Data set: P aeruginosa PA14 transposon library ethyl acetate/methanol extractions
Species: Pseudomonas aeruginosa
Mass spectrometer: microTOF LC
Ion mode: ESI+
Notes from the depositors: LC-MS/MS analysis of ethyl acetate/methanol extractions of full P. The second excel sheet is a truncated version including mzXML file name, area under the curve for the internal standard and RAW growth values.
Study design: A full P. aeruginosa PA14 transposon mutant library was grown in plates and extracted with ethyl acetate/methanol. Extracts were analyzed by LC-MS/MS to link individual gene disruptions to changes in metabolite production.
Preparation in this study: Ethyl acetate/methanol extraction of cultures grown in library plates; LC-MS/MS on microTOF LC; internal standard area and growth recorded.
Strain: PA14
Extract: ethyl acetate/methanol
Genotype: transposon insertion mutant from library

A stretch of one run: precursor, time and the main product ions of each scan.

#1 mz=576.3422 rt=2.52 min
[70.0624,63] | [110.0721,223] | [116.0686,133] | [167.1593,53] | [178.1308,171] | [183.1486,448] | [188.1083,64] | [211.1445,1000] | [213.1238,53] | [223.1541,594] | [224.1543,89] | [229.1541,142] | [251.1489,710] | [252.1465,94] | [326.2080,402] | [439.2932,66] | [461.2877,84] | [528.2747,57]

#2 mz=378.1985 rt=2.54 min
[70.0654,230] | [86.0940,358] | [115.0536,159] | [139.0865,186] | [157.0637,390] | [167.0789,456] | [183.1494,223] | [184.1065,338] | [185.0885,147] | [201.1217,127] | [212.1048,255] | [229.1556,1000] | [230.1557,179] | [239.1380,245] | [270.1475,135] | [298.1496,198] | [300.1227,191] | [309.1495,159]

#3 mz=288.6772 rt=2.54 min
[70.0621,120] | [93.0447,68] | [95.0561,88] | [110.0712,1000] | [111.0684,70] | [116.0662,173] | [152.0721,41] | [178.1337,353] | [179.1431,43] | [206.1292,148] | [207.1350,49] | [223.1545,577] | [251.1464,162] | [252.1514,75]

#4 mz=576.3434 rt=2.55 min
[110.0697,159] | [116.0672,59] | [138.0652,61] | [178.1341,274] | [183.1468,322] | [184.1501,41] | [206.1305,42] | [211.1437,562] | [212.1460,111] | [223.1566,763] | [224.1606,118] | [229.1521,178] | [251.1504,1000] | [252.1550,59] | [263.1393,50] | [326.2083,268] | [331.1627,83] | [439.2904,97]

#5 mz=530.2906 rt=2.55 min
[70.0644,60] | [120.0781,86] | [127.0822,175] | [155.0814,318] | [217.1319,282] | [229.1549,1000] | [230.1621,127] | [245.1304,79] | [256.1426,69] | [274.1503,62] | [284.1356,74] | [286.1777,119] | [302.1560,72] | [318.2041,62] | [357.1252,65] | [378.1320,69] | [383.2256,151] | [399.1912,72]

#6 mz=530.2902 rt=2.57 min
[70.0610,120] | [120.0800,183] | [127.0869,211] | [155.0814,457] | [217.1313,137] | [229.1541,1000] | [230.1545,275] | [231.1626,89] | [245.1277,78] | [269.1602,57] | [284.1395,105] | [286.1822,68] | [302.1491,128] | [337.2158,62] | [371.2193,71] | [376.2202,77] | [383.2281,402] | [397.2325,56]

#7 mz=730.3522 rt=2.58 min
[70.0640,94] | [129.0936,76] | [147.1134,214] | [209.1214,83] | [211.1449,122] | [217.1326,622] | [226.1529,211] | [229.1505,136] | [243.0731,86] | [244.1642,1000] | [245.1668,313] | [321.1480,74] | [340.1310,247] | [359.2003,89] | [391.2297,65] | [487.2010,71] | [488.2870,233] | [730.3621,537]

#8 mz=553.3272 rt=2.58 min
[70.0624,110] | [169.1346,105] | [208.0995,67] | [211.1466,249] | [212.0959,110] | [213.1223,107] | [229.1540,1000] | [230.1547,146] | [244.1334,69] | [306.2133,75] | [325.1907,141] | [326.2058,952] | [327.2071,187] | [342.1326,75] | [343.2044,72] | [424.6611,65] | [439.1929,99] | [440.2582,65]

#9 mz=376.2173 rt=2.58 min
[70.0652,141] | [96.0772,64] | [120.0791,341] | [141.0925,53] | [154.0752,47] | [155.0817,64] | [183.1557,57] | [210.0871,47] | [229.1522,1000] | [230.1529,192] | [241.0811,49] | [245.1260,50] | [253.0430,57] | [255.1317,55] | [263.1393,53] | [264.1334,60] | [270.1546,58] | [274.9954,60]

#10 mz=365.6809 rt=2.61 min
[70.0618,124] | [84.0409,210] | [94.0638,103] | [104.0522,155] | [120.0881,110] | [130.0898,203] | [147.1115,292] | [167.0821,1000] | [168.0873,134] | [217.1312,196] | [218.1283,107] | [226.1566,131] | [240.0929,141] | [244.1647,746] | [267.1021,137] | [269.7676,127] | [339.2390,113] | [356.1991,117]

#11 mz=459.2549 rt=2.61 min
[70.0674,61] | [126.0553,65] | [169.1315,296] | [197.1305,146] | [198.1341,47] | [213.1246,45] | [217.1358,46] | [263.1381,1000] | [264.1410,159] | [345.6557,41] | [360.1924,851] | [361.2009,114] | [362.1858,42]

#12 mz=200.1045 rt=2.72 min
[117.0513,42] | [130.0610,74] | [139.9591,52] | [144.0837,66] | [146.0567,96] | [156.0755,47] | [158.0566,80] | [159.0666,270] | [160.0799,73] | [168.0774,112] | [172.0756,188] | [174.9812,53] | [184.0756,926] | [185.0807,215] | [198.0898,38] | [200.1054,1000]

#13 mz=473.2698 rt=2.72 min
[120.0808,55] | [121.0958,54] | [170.0394,52] | [183.1494,63] | [195.0869,52] | [215.1370,84] | [217.1300,547] | [218.1331,81] | [229.1540,1000] | [230.1568,182] | [245.1287,185] | [246.1050,52] | [302.1445,49] | [339.1209,54] | [376.2226,115] | [409.1609,50] | [412.0800,58] | [451.1486,49]

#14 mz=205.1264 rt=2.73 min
[84.9665,41] | [117.0548,43] | [120.0389,47] | [144.0531,61] | [146.0587,75] | [158.0593,84] | [159.0665,1000] | [160.0018,43] | [160.0710,76] | [161.0818,71] | [162.0557,505] | [172.0720,439] | [173.0740,47] | [174.0861,44]

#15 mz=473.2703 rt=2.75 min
[114.0878,92] | [216.1105,81] | [217.1383,512] | [226.1573,86] | [227.1169,101] | [229.1550,1000] | [230.1566,94] | [235.1306,79] | [245.1275,178] | [246.0623,79] | [247.0421,125] | [255.1157,81] | [262.1786,101] | [263.1394,121] | [272.1699,86] | [292.1788,79] | [360.1916,121] | [376.2212,105]

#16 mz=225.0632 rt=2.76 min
[85.0371,41] | [125.0342,47] | [152.0470,146] | [153.0434,88] | [154.0515,63] | [160.1147,43] | [170.0545,77] | [179.0607,1000] | [180.0637,74] | [196.0854,60] | [197.0684,87] | [198.0719,72] | [207.0540,237] | [208.0609,60] | [225.0641,75]

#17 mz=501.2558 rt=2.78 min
[136.0761,100] | [155.0796,231] | [183.1477,194] | [204.1360,119] | [213.0874,263] | [217.1339,180] | [230.1123,1000] | [233.1249,146] | [240.1705,103] | [245.1243,118] | [252.1325,139] | [261.1218,189] | [301.1921,154] | [329.1897,78] | [337.2253,248] | [365.2129,123] | [390.1744,69] | [399.1996,67]

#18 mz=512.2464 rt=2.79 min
[70.0624,279] | [120.0773,172] | [136.0738,1000] | [147.0454,132] | [183.1425,179] | [217.1349,975] | [230.1154,477] | [233.1297,270] | [261.1221,141] | [284.1426,185] | [291.1422,188] | [359.2036,226] | [365.2294,182] | [381.7061,157] | [402.1642,179] | [405.2023,154] | [430.2026,166] | [502.2502,185]

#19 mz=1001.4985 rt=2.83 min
[155.0840,226] | [183.1484,604] | [217.1329,177] | [230.1114,759] | [233.1278,372] | [240.1766,152] | [252.1349,311] | [261.1227,320] | [337.2240,1000] | [338.2328,256] | [339.2287,183] | [365.2179,649] | [366.2149,204] | [408.1886,250] | [577.3074,156] | [594.3275,622] | [742.3751,159] | [1001.5052,332]

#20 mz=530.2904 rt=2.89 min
[70.0624,127] | [116.0776,94] | [120.0779,191] | [127.0853,369] | [128.0889,118] | [155.0793,285] | [156.0835,109] | [166.0649,101] | [183.1443,90] | [229.1540,1000] | [230.1519,135] | [246.0650,77] | [284.1391,170] | [286.1307,77] | [383.2340,94] | [404.1095,84] | [488.3312,79] | [526.7518,99]

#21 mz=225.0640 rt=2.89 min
[108.0825,57] | [152.0483,178] | [153.0496,103] | [179.0592,1000] | [180.0627,182] | [181.0719,77] | [197.0701,161] | [197.1400,42] | [207.0564,348] | [208.0640,74] | [225.0645,197]

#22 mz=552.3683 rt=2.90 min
[70.0636,50] | [167.1510,44] | [182.1502,44] | [183.1480,108] | [211.1416,215] | [229.1563,1000] | [230.1432,44] | [275.1434,46] | [278.2181,50] | [295.8621,48] | [306.2356,101] | [313.1341,53] | [324.2396,99] | [330.6526,50] | [331.1512,62] | [334.1623,59] | [350.6861,55] | [439.2965,66]

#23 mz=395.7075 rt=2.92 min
[70.0652,224] | [86.0984,255] | [136.0744,1000] | [155.0839,206] | [162.0889,122] | [165.0726,115] | [173.0869,125] | [188.1057,134] | [217.1362,919] | [218.1318,143] | [229.1507,371] | [233.1219,458] | [245.1307,567] | [246.1293,112] | [252.1314,171] | [261.1248,293] | [262.1248,146] | [286.1740,156]

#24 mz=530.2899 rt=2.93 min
[70.0571,77] | [86.0984,95] | [127.0833,70] | [137.0785,75] | [148.0588,70] | [155.0782,385] | [186.0682,87] | [229.1548,1000] | [230.1627,132] | [273.0330,72] | [274.1617,124] | [278.1545,87] | [302.1744,70] | [325.0667,80] | [343.1711,67] | [344.1874,72] | [345.7027,67] | [420.2855,67]

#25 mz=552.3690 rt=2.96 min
[183.1483,391] | [211.1431,790] | [229.1535,1000] | [230.1563,162] | [324.2364,67] | [342.2417,54] | [439.2920,47]

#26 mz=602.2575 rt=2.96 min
[127.1601,135] | [139.0859,99] | [167.0828,96] | [197.1312,149] | [215.0812,189] | [217.1344,1000] | [218.1393,138] | [245.1271,313] | [257.0990,138] | [273.9080,96] | [324.1481,93] | [331.1631,93] | [340.1375,304] | [360.1950,113] | [374.1642,90] | [419.1365,118] | [437.6718,96] | [439.0197,107]

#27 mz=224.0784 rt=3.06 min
[152.0493,116] | [170.0604,58] | [179.0594,1000] | [180.0620,297] | [181.0764,107] | [197.0772,51] | [207.0551,641] | [208.0587,61] | [224.0822,54]

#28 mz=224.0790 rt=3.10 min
[130.0367,46] | [152.0494,306] | [153.0462,48] | [169.0764,44] | [170.0584,42] | [171.0569,49] | [179.0588,1000] | [180.0629,179] | [181.0767,46] | [197.0756,71] | [207.0546,415] | [208.0550,54] | [224.0796,58]

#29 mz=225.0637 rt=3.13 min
[123.9530,53] | [130.0366,50] | [130.9978,42] | [142.0555,57] | [146.0643,47] | [152.0468,94] | [153.0555,124] | [154.0434,48] | [159.0677,44] | [170.0475,69] | [174.9785,45] | [178.0314,57] | [179.0585,1000] | [180.0654,233] | [181.0615,54] | [207.0533,641] | [208.0493,59] | [225.0654,80]

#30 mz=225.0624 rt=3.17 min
[120.0442,101] | [152.0480,78] | [156.9903,48] | [159.0743,54] | [171.0634,46] | [174.9837,42] | [178.0294,376] | [179.0597,1000] | [180.0638,202] | [184.0738,49] | [185.0263,41] | [207.0541,639] | [208.0595,143] | [209.0017,53]

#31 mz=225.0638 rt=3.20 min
[101.9497,41] | [125.0058,42] | [143.0680,42] | [146.0568,49] | [152.0506,72] | [153.0469,117] | [170.0644,67] | [171.0535,160] | [179.0601,1000] | [180.0642,275] | [197.0679,125] | [207.0558,504] | [208.0574,74] | [225.0662,181]

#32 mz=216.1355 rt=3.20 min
[67.0544,46] | [105.0362,45] | [130.0600,107] | [131.0710,27] | [132.0800,39] | [146.0568,33] | [158.0602,43] | [159.0654,549] | [160.0702,219] | [168.0964,33] | [172.0716,122] | [173.0784,96] | [186.0508,47] | [187.1217,47] | [188.0733,35] | [216.1382,1000]

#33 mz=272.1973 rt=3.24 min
[159.0672,309] | [168.0796,71] | [172.0759,233] | [173.0866,48] | [174.0775,55] | [176.0679,76] | [179.0577,53] | [180.0570,71] | [184.0754,146] | [185.0837,153] | [186.0901,133] | [188.0643,57] | [198.0970,66] | [199.0957,55] | [224.0531,130] | [270.1180,73] | [270.1864,146] | [272.1998,1000]

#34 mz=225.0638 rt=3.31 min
[152.0482,113] | [153.0451,43] | [159.0663,80] | [179.0584,1000] | [180.0650,254] | [197.0721,77] | [198.0715,48] | [207.0533,372] | [208.0573,46] | [225.0659,79]

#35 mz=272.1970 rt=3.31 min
[96.9286,59] | [146.0642,110] | [159.0651,393] | [168.0832,121] | [169.0846,53] | [172.0714,211] | [173.0780,59] | [175.0582,216] | [184.0750,405] | [185.0796,320] | [186.0990,73] | [187.0602,98] | [188.0816,62] | [207.0553,96] | [224.0338,65] | [270.0074,87] | [270.1901,537] | [272.2006,1000]

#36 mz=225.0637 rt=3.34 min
[159.0686,65] | [171.0498,42] | [179.0592,1000] | [180.0636,275] | [197.0709,58] | [207.0547,397] | [208.0564,86] | [212.0572,45] | [225.0655,166]

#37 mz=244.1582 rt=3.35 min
[98.0615,341] | [114.9539,396] | [146.0682,242] | [147.0597,242] | [158.0599,352] | [159.0649,1000] | [168.0832,308] | [170.0558,319] | [171.0583,330] | [172.0717,1000] | [179.0490,297] | [184.0820,231] | [185.0779,275] | [186.0698,286] | [196.0761,396] | [197.0893,297] | [213.1127,352] | [226.1186,209]

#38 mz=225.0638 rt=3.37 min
[152.0482,62] | [171.0556,67] | [179.0597,1000] | [180.0626,173] | [181.0721,56] | [207.0551,296] | [208.0576,43] | [225.0653,72]

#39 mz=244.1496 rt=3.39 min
[130.0556,155] | [146.0583,314] | [158.0588,858] | [159.0658,837] | [160.0741,151] | [162.0540,330] | [172.0739,1000] | [173.0800,163] | [175.0630,590] | [176.0734,167] | [185.0868,155] | [186.0561,167] | [196.0774,209] | [197.0830,176] | [198.0897,452] | [210.0903,218] | [212.1092,192] | [242.1543,205]

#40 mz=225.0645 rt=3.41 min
[152.0480,95] | [153.0457,42] | [179.0604,1000] | [180.0625,225] | [197.0706,57] | [207.0549,427] | [208.0576,61] | [225.0652,96]

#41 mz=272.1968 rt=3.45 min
[159.0654,754] | [160.0766,76] | [172.0719,239] | [173.0821,108] | [174.0596,58] | [175.0590,58] | [184.0738,385] | [185.0774,133] | [186.0896,61] | [188.0729,45] | [194.1973,55] | [207.0613,48] | [212.1089,65] | [214.1188,51] | [235.0422,48] | [237.0501,45] | [270.1795,376] | [272.2006,1000]

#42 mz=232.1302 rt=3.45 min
[118.0636,37] | [130.0583,39] | [143.0752,35] | [146.0606,112] | [147.0638,130] | [158.0563,45] | [158.1124,45] | [161.0433,50] | [162.0560,33] | [169.0846,39] | [173.0835,46] | [175.0598,538] | [176.0626,107] | [188.0698,95] | [189.0659,50] | [190.0800,35] | [230.1566,40] | [232.1336,1000]

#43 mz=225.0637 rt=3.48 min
[129.0426,79] | [152.0491,101] | [153.0516,108] | [170.0597,68] | [171.0545,43] | [179.0587,1000] | [180.0643,621] | [181.0699,70] | [184.0607,82] | [197.0679,44] | [207.0547,252] | [208.0579,90] | [225.0638,66]

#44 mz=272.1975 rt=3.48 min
[134.0132,66] | [145.0768,64] | [147.0750,70] | [158.0590,97] | [159.0668,1000] | [160.0750,95] | [170.0722,76] | [172.0750,324] | [173.0799,133] | [174.0582,72] | [175.0619,76] | [184.0748,456] | [185.0834,375] | [186.0670,68] | [187.0863,64] | [198.0838,61] | [211.0517,74] | [270.1828,449]

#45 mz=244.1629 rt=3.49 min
[146.0564,88] | [147.0672,81] | [159.0678,627] | [170.0972,97] | [172.0723,1000] | [173.0779,97] | [174.0520,81] | [184.0712,321] | [185.0823,84] | [188.0728,205] | [198.0893,185] | [205.0300,81] | [210.0898,88] | [212.0994,81] | [213.1032,88] | [225.0652,101] | [227.0971,97] | [242.1505,123]

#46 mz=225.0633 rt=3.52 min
[130.0439,51] | [152.0484,114] | [179.0591,1000] | [180.0642,638] | [181.0687,105] | [197.0682,66] | [207.0528,300] | [208.0592,83] | [212.0517,60] | [225.0600,93]

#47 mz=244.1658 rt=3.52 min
[130.0730,35] | [145.0569,32] | [158.0553,79] | [159.0663,453] | [160.0729,99] | [161.0677,39] | [172.0746,144] | [173.0774,45] | [174.0523,45] | [175.0576,77] | [183.9980,44] | [184.0802,96] | [186.0853,28] | [198.0904,32] | [207.1899,29] | [242.1562,89] | [244.1694,1000]

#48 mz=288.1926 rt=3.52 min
[130.0585,131] | [157.0803,108] | [159.0685,271] | [163.0558,87] | [170.0974,87] | [172.0747,207] | [174.0523,87] | [175.0596,102] | [176.0595,114] | [184.0761,254] | [187.0566,87] | [200.0728,114] | [202.0747,172] | [212.1055,140] | [226.1283,111] | [270.1887,519] | [286.1784,496] | [288.1927,1000]

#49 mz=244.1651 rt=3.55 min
[132.0506,54] | [146.0567,37] | [152.0170,49] | [158.0590,37] | [159.0669,692] | [160.0701,89] | [162.0806,35] | [168.0751,30] | [172.0800,108] | [173.0783,32] | [175.0630,78] | [183.0631,51] | [184.0785,156] | [185.0804,176] | [186.0506,53] | [187.0866,32] | [242.1567,57] | [244.1678,1000]

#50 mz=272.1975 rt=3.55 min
[92.0591,64] | [123.1172,66] | [146.0644,70] | [156.0754,71] | [158.0485,68] | [159.0667,1000] | [160.0701,79] | [168.0738,73] | [172.0751,325] | [173.0811,71] | [173.9851,64] | [184.0763,528] | [185.0820,444] | [186.0852,160] | [198.0957,70] | [201.0522,64] | [203.0909,71] | [270.1868,769]

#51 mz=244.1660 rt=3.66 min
[103.0532,24] | [117.0548,52] | [119.9552,25] | [130.0619,25] | [147.0754,53] | [158.0594,38] | [159.0657,564] | [160.0715,56] | [172.0736,207] | [173.0815,81] | [175.0608,35] | [176.0766,33] | [184.0790,88] | [185.0831,38] | [186.0925,125] | [200.1045,26] | [242.1580,38] | [244.1682,1000]

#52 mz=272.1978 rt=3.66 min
[132.0800,18] | [143.0984,17] | [147.0676,17] | [159.0656,183] | [160.0710,49] | [168.0826,69] | [172.0742,162] | [173.0889,19] | [184.0763,240] | [185.0822,99] | [186.0884,36] | [188.0698,50] | [190.1331,20] | [198.0946,22] | [210.0996,18] | [225.0659,18] | [270.1859,305] | [272.2014,1000]

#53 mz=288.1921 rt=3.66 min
[158.0618,69] | [159.0685,315] | [160.0803,62] | [161.0951,60] | [172.0753,216] | [173.0791,73] | [175.0642,154] | [184.0750,185] | [185.0783,76] | [186.0788,125] | [187.0893,71] | [189.0745,57] | [198.0901,140] | [203.0002,71] | [270.1895,361] | [271.1862,174] | [286.1791,412] | [288.1938,1000]

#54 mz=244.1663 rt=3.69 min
[145.0493,28] | [146.0560,57] | [158.0566,30] | [159.0660,494] | [160.0690,117] | [168.0835,37] | [172.0751,162] | [173.0750,23] | [175.0605,35] | [176.0596,37] | [183.0977,23] | [184.0727,86] | [185.0782,73] | [186.0554,42] | [198.0898,27] | [213.1223,23] | [242.1568,78] | [244.1696,1000]

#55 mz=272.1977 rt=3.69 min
[159.0690,498] | [160.0686,91] | [168.0761,30] | [172.0786,188] | [173.0821,25] | [175.0627,81] | [184.0740,276] | [185.0809,211] | [186.0886,53] | [199.0992,27] | [270.1851,551] | [272.1995,1000]

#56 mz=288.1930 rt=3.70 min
[158.0566,143] | [159.0671,582] | [160.0696,271] | [162.0533,195] | [172.0725,311] | [173.0830,114] | [175.0628,696] | [183.0578,147] | [184.0732,383] | [185.0736,219] | [186.0778,114] | [188.0719,116] | [198.0917,441] | [199.0958,182] | [270.1874,623] | [271.1822,170] | [286.1790,451] | [288.1963,1000]

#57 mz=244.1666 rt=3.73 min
[146.0489,28] | [158.0644,83] | [159.0657,649] | [160.0728,61] | [168.0790,39] | [172.0766,214] | [173.0791,60] | [175.0629,77] | [182.0726,28] | [184.0752,118] | [185.0809,71] | [186.0893,38] | [187.0713,28] | [242.1572,86] | [244.1705,1000]

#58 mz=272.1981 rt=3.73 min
[130.0672,21] | [144.0759,19] | [159.0660,370] | [160.0725,61] | [162.0668,16] | [168.0731,24] | [171.0631,18] | [172.0743,165] | [173.0795,70] | [175.0603,43] | [184.0745,275] | [185.0813,126] | [186.0818,23] | [189.0621,16] | [196.0673,19] | [242.1570,31] | [270.1828,357] | [272.2004,1000]

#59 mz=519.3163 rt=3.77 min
[160.9302,44] | [250.1751,41] | [258.1552,108] | [259.1482,61] | [260.1653,1000] | [261.1622,275] | [493.7830,40]

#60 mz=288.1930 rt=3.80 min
[146.0592,56] | [147.0676,58] | [158.0618,58] | [159.0688,195] | [162.0551,131] | [172.0737,93] | [174.0588,60] | [175.0633,165] | [176.0631,49] | [184.0761,140] | [186.0557,155] | [188.0741,180] | [198.0890,102] | [199.0958,46] | [202.0840,80] | [270.1808,112] | [286.1832,267] | [288.1965,1000]

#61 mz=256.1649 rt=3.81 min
[156.0755,226] | [158.0574,488] | [159.0659,579] | [162.0539,185] | [172.0749,478] | [175.0653,421] | [176.0681,132] | [183.0683,317] | [184.0721,906] | [185.0769,168] | [186.0543,440] | [196.0786,115] | [197.0863,125] | [198.0892,1000] | [200.0992,156] | [202.0890,197] | [212.1035,293] | [256.1668,248]

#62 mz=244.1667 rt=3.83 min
[144.0404,24] | [147.0690,22] | [158.0611,39] | [159.0663,529] | [160.0735,54] | [168.0758,46] | [172.0753,247] | [173.0791,113] | [175.0600,70] | [184.0742,460] | [185.0805,210] | [186.0852,82] | [198.0917,28] | [242.1543,275] | [244.1697,1000]

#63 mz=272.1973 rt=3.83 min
[156.0754,41] | [158.0538,41] | [159.0674,1000] | [160.0703,137] | [168.0811,166] | [172.0750,292] | [173.0831,73] | [175.0588,63] | [183.0669,63] | [184.0757,499] | [185.0826,317] | [186.0906,156] | [187.0980,41] | [198.0917,58] | [270.1853,736]

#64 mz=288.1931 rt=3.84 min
[146.0643,54] | [147.0598,78] | [158.0575,173] | [159.0684,446] | [160.0679,64] | [162.0562,62] | [172.0740,241] | [175.0629,127] | [176.0653,105] | [184.0770,65] | [186.0820,93] | [198.0934,103] | [198.7990,56] | [199.0944,86] | [240.1416,58] | [271.1821,47] | [286.1824,304] | [288.1958,1000]

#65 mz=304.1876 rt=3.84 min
[83.0793,76] | [116.0500,93] | [153.1271,109] | [154.0593,79] | [158.0563,191] | [160.0743,137] | [161.9994,93] | [174.0608,85] | [175.0578,104] | [176.0727,96] | [184.0772,112] | [188.0690,104] | [198.0935,66] | [202.0748,66] | [214.0968,167] | [226.1284,66] | [286.1781,1000] | [287.1900,287]

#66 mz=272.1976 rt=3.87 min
[130.0632,17] | [158.0558,18] | [159.0674,337] | [160.0703,52] | [169.0786,20] | [172.0747,187] | [173.0831,28] | [175.0649,19] | [184.0751,255] | [185.0809,135] | [186.0883,51] | [198.0912,23] | [200.1056,23] | [270.1865,404] | [272.2010,1000]

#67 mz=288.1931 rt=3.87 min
[130.0654,73] | [144.0478,82] | [158.0666,69] | [159.0663,464] | [160.0732,84] | [162.0560,140] | [172.0739,81] | [175.0608,220] | [176.0641,57] | [183.0703,71] | [184.0725,181] | [186.0917,287] | [188.0693,113] | [198.0882,265] | [212.1039,89] | [270.1856,168] | [286.1777,439] | [288.1970,1000]

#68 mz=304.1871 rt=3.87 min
[130.1239,86] | [154.0592,64] | [156.0753,74] | [158.0644,64] | [159.0669,381] | [160.0661,79] | [172.0770,248] | [174.0522,124] | [175.0595,105] | [176.0672,217] | [179.0491,67] | [183.0704,112] | [202.0927,69] | [212.1182,105] | [226.1186,112] | [244.1686,79] | [286.1786,1000] | [287.1799,305]

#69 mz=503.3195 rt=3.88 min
[159.0677,47] | [160.0580,55] | [171.1381,51] | [173.0865,53] | [242.1508,97] | [244.1690,1000] | [245.1759,207] | [257.1658,57] | [260.1601,444] | [261.1646,45] | [327.0688,65] | [342.1675,67] | [380.9380,53] | [391.0187,41] | [501.2896,43]

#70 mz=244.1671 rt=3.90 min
[130.0584,45] | [132.0798,41] | [158.0540,48] | [159.0675,672] | [160.0670,120] | [162.1373,36] | [170.0641,44] | [172.0699,169] | [173.0807,80] | [174.0522,57] | [175.0611,236] | [186.0575,125] | [188.0675,50] | [199.0956,51] | [202.0873,80] | [209.0842,38] | [233.1017,61] | [244.1674,1000]

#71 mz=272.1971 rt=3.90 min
[159.0666,788] | [160.0728,88] | [168.0794,81] | [172.0741,439] | [173.0800,74] | [175.0617,76] | [184.0747,613] | [185.0802,205] | [186.0888,146] | [198.0912,56] | [199.0976,62] | [270.1855,1000]

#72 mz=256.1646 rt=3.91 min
[130.0657,159] | [130.1602,137] | [147.0674,181] | [156.0753,137] | [159.0658,1000] | [162.0553,500] | [172.0711,465] | [174.0522,142] | [175.0614,403] | [176.0594,142] | [184.0787,473] | [185.0693,133] | [186.0612,504] | [188.0683,310] | [189.0796,257] | [198.0895,159] | [225.0509,133] | [256.1651,473]

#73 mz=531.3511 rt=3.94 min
[127.0811,50] | [159.0609,144] | [185.0928,83] | [186.0553,68] | [240.0334,70] | [240.1420,44] | [260.1631,727] | [261.1638,231] | [270.1863,450] | [271.1833,181] | [272.1998,1000] | [273.2018,118] | [274.1823,59] | [326.2170,44] | [394.4428,61] | [405.4692,79] | [440.4632,46] | [449.0799,44]

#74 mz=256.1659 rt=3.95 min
[132.0435,86] | [146.0573,260] | [157.0886,75] | [159.0670,1000] | [162.0547,353] | [172.0743,112] | [173.0785,105] | [175.0610,527] | [184.0752,161] | [185.0858,138] | [186.0588,462] | [188.0712,92] | [188.1521,84] | [199.1320,73] | [200.0235,77] | [203.9096,73] | [215.2120,80] | [256.1641,271]
